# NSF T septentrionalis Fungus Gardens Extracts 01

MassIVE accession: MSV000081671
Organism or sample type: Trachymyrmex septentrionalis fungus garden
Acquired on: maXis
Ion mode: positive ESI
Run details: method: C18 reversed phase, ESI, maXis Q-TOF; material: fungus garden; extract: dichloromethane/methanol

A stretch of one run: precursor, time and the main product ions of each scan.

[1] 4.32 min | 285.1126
#m/z,Intensität
181.0515,100
285.1108,45
182.0549,20
267.0975,6
173.0594,4
183.0565,3
179.0677,3
207.0622,3
170.0340,2
181.1480,2
220.1429,2
174.0606,2
179.0337,2
255.0927,2
184.0661,2

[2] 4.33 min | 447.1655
#m/z,Intensität
285.1118,100
286.1172,21
181.0504,16
246.9608,5
271.2150,4
294.1686,4
216.9857,4
266.1392,4
338.0089,3
207.0648,3
241.1189,3
201.1281,3
229.0430,3
367.2779,3
219.1017,3
243.0699,3
257.0838,3
287.1252,3

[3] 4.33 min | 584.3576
#m/z,Intensität
184.0724,100
185.0755,24
184.1080,18
257.0585,17
351.1249,16
483.1002,15
187.1106,15
494.8717,15
234.0584,14
450.2698,14
582.2206,14
250.1169,14
410.0460,13
377.1096,13
545.2979,13
581.3339,13
251.1873,13
265.0836,13

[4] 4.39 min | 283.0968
#m/z,Intensität
283.0970,100
181.0509,49
252.0810,15
221.1522,15
222.1174,14
249.1595,13
207.0767,11
206.0608,11
265.0850,10
241.1586,10
210.0796,10
239.0654,9
197.1336,9
208.1155,9
274.1563,9
178.8892,8
281.0804,8
242.1897,8

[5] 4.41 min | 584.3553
#m/z,Intensität
184.0740,100
413.2247,15
534.3140,14
430.1451,13
269.1402,12
263.0946,12
171.1207,12
209.0522,11
394.1964,11
533.2368,11
281.0923,11
519.0699,11
412.2058,10
426.1088,10
300.1452,10
283.1472,9
457.2527,9
291.0541,9

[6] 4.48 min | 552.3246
#m/z,Intensität
184.0759,100
303.1697,24
185.0762,22
351.1092,19
451.2978,19
304.2156,19
241.1128,18
245.0722,18
364.0679,18
409.1035,17
508.2008,17
299.1149,17
435.2107,17
320.0905,16
336.6506,16
424.4828,15
438.2965,15
517.2908,14

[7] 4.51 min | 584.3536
#m/z,Intensität
184.0732,100
202.0634,17
263.0724,14
315.1118,14
229.1440,14
525.2488,14
375.0634,13
581.2726,13
488.1121,13
235.1478,13
362.1635,12
534.3223,12
411.0505,12
359.1157,12
547.1615,12
516.3136,11
563.2302,11
365.2012,11

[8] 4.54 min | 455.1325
#m/z,Intensität
293.0797,100
455.1337,39
185.0426,20
315.1561,19
330.9751,17
240.0908,16
296.2394,15
205.1540,14
363.0793,14
230.1371,14
219.1385,13
264.0834,13
437.2158,13
333.1870,12
360.2556,12
263.1529,12
258.0352,12
244.1697,12

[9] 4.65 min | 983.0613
#m/z,Intensität
922.0027,100
923.0167,34
844.2090,23
761.5580,23
609.1935,23
360.9890,21
175.0770,21
466.2868,20
922.1183,19
283.0538,18
307.8647,18
467.1320,17
913.2689,17
247.1400,17
453.2444,16
464.2690,15
678.6047,15
784.4457,15

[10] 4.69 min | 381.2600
#m/z,Intensität
381.2591,100
228.0405,14
316.0550,14
363.1234,12
190.1263,12
202.0988,12
297.1083,12
266.0497,11
237.0366,11
317.0995,11
336.9240,11
249.0960,11
231.0558,11
319.2079,10
379.1976,10
285.1829,10
379.2324,9
278.9497,9

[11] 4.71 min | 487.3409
#m/z,Intensität
487.3452,100
435.2905,25
469.3173,20
281.1931,17
408.1306,15
365.2053,15
245.0940,14
263.1920,14
451.3252,14
295.9469,13
367.2126,13
453.3260,13
297.1772,12
362.1763,12
175.1480,12
186.1043,11
440.2926,11
217.1549,11

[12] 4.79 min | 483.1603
#m/z,Intensität
320.1018,100
321.1071,30
203.1019,24
275.0486,18
483.1621,18
324.0715,15
395.1097,15
447.1702,15
229.1199,14
373.1696,14
174.0682,13
322.2821,13
379.0182,13
322.1033,13
241.1143,13
302.0893,13
333.2050,12
209.1290,12

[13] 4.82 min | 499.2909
#m/z,Intensität
499.2894,100
191.1051,14
333.9499,11
404.1063,11
193.1195,10
233.1194,10
434.8239,10
465.2942,10
483.2973,10
244.1437,10
344.8250,10
358.2261,10
273.0409,9
199.1181,9
165.0734,9
343.0395,9
183.1146,8
217.1581,8

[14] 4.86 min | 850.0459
#m/z,Intensität
807.9981,100
809.0078,20
391.1314,11
613.8107,10
613.0906,10
495.1217,9
473.1350,9
817.0997,9
377.0857,9
498.5772,9
636.7905,9
485.1105,8
715.0259,8
489.1609,8
183.1014,8
367.1588,8
439.2645,8
422.1623,8

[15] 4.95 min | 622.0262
#m/z,Intensität
622.0300,100
558.0132,14
295.0869,13
355.0933,13
366.0791,12
431.1944,12
533.2206,12
305.1083,11
399.0293,11
543.2103,11
218.1185,10
564.3762,10
228.1032,10
462.2856,10
245.9717,9
396.9945,9
543.2419,9
380.1289,9

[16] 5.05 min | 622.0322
#m/z,Intensität
622.0276,100
619.3871,20
277.0896,19
540.0059,19
493.5541,17
619.3357,17
363.1806,15
494.1290,14
382.1714,14
433.2482,14
285.0788,14
441.0407,13
281.0930,13
491.0426,13
356.8636,13
352.1515,12
239.1787,12
345.1425,12

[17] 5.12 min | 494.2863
#m/z,Intensität
335.2599,100
336.2639,19
261.2305,16
195.1242,15
306.2717,15
343.2289,12
317.0722,12
209.1901,11
345.0910,11
345.1895,11
364.1786,11
363.0941,10
394.2463,10
297.1473,10
315.9825,10
198.1436,9
181.1822,9
432.9579,9

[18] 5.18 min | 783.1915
#m/z,Intensität
287.0541,100
184.0724,31
437.1255,31
288.0567,25
497.1434,21
724.4005,17
255.0626,16
409.2917,13
507.7166,13
287.0925,12
482.9988,12
498.1575,12
747.3651,12
240.8569,12
243.1321,11
463.2438,11
657.6888,11
628.0173,10

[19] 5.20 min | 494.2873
#m/z,Intensität
335.2604,100
336.2538,51
304.2592,21
265.0825,18
281.1901,17
247.0401,17
337.0741,16
209.1485,16
246.8908,15
491.3416,15
265.1561,15
197.0941,15
295.1632,14
267.1751,14
195.0075,14
305.2665,14
280.1723,13
494.2837,13

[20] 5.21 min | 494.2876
#m/z,Intensität
335.2577,100
336.2559,18
304.2585,17
290.0244,14
327.1506,13
368.2462,12
193.0282,11
262.0795,11
277.0595,11
332.2053,11
215.1545,11
180.0664,10
357.1263,10
357.1600,10
299.1725,10
323.2029,9
330.9725,9
371.1812,9

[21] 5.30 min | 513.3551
#m/z,Intensität
513.3552,100
259.2033,11
191.0764,10
213.1394,10
469.2013,9
237.1898,9
275.2065,9
401.2265,9
211.1439,8
259.1713,8
269.1504,8
242.0672,8
311.0612,7
317.9655,7
290.9844,7
453.9436,7
393.2175,7
290.0704,7

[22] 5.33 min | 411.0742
#m/z,Intensität
409.1614,100
361.0196,23
311.1723,18
223.1078,16
345.2431,16
315.3823,14
350.0253,14
409.2592,14
245.0148,14
230.1558,13
343.0191,12
290.8921,12
394.1306,12
357.2480,12
227.1500,12
325.9997,12
167.0682,11
409.2172,11

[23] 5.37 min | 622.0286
#m/z,Intensität
622.0276,100
369.1544,14
357.1013,13
428.0128,12
392.0066,12
365.1318,12
525.9963,12
197.1000,11
309.2075,10
567.5269,10
333.0382,10
525.0874,10
569.0342,10
540.8184,10
411.1763,10
475.1738,10
478.6534,10
385.9739,9

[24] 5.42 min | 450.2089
#m/z,Intensität
390.1883,100
188.1415,61
330.1639,54
360.9956,25
184.0731,25
391.1919,25
300.1093,24
234.0290,20
230.1555,19
192.9553,18
447.2786,17
390.2319,16
323.1819,16
270.1487,16
448.2903,16
226.9702,15
265.9247,15
171.1155,15

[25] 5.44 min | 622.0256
#m/z,Intensität
622.0305,100
323.0890,28
540.0013,28
277.0729,20
219.0339,20
304.1601,19
339.0528,19
481.2832,18
191.1385,18
347.0906,17
189.1682,17
323.1780,16
324.1058,15
465.1792,15
463.0692,14
458.1597,14
442.1937,14
309.0280,14

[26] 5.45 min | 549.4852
#m/z,Intensität
184.0740,100
424.2109,41
312.1208,36
545.9572,18
547.4000,18
199.0806,17
547.3174,16
329.0086,16
256.0885,15
446.1003,14
437.2016,14
348.1222,14
349.0580,14
367.2686,14
363.1419,14
335.1874,13
425.2296,13
210.0877,13

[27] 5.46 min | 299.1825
#m/z,Intensität
195.0658,100
227.1042,59
160.0845,24
263.1321,20
255.0994,18
246.0114,17
274.8364,17
224.0207,16
180.0379,15
198.0696,15
251.0955,14
207.0574,14
285.0990,14
229.0365,13
231.1261,13
202.1236,13
209.0973,12
198.0512,12

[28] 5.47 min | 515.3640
#m/z,Intensität
515.3670,100
245.1945,13
233.1147,12
299.1292,12
421.0487,12
513.3594,11
375.0876,11
442.9768,11
378.9143,11
292.1292,10
396.6512,10
440.9839,10
263.0541,10
359.1863,10
292.9381,10
374.9238,10
233.1537,9
338.0871,9

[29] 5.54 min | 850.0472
#m/z,Intensität
807.9949,100
809.0020,24
473.1900,13
175.1203,13
731.3673,12
838.5032,11
664.6395,11
741.4611,11
343.0919,11
814.4542,11
353.2570,11
340.9913,10
665.5513,10
184.0684,10
528.3797,10
587.3495,10
622.7886,10
580.3556,9

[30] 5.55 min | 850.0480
#m/z,Intensität
808.0066,100
324.0938,12
576.5193,10
558.3981,10
375.2129,10
393.2334,9
373.1620,9
357.0771,9
369.2478,9
809.9930,9
339.1979,9
377.6553,9
605.7635,9
550.4832,9
788.4432,8
455.1973,8
724.1427,8
299.9868,8
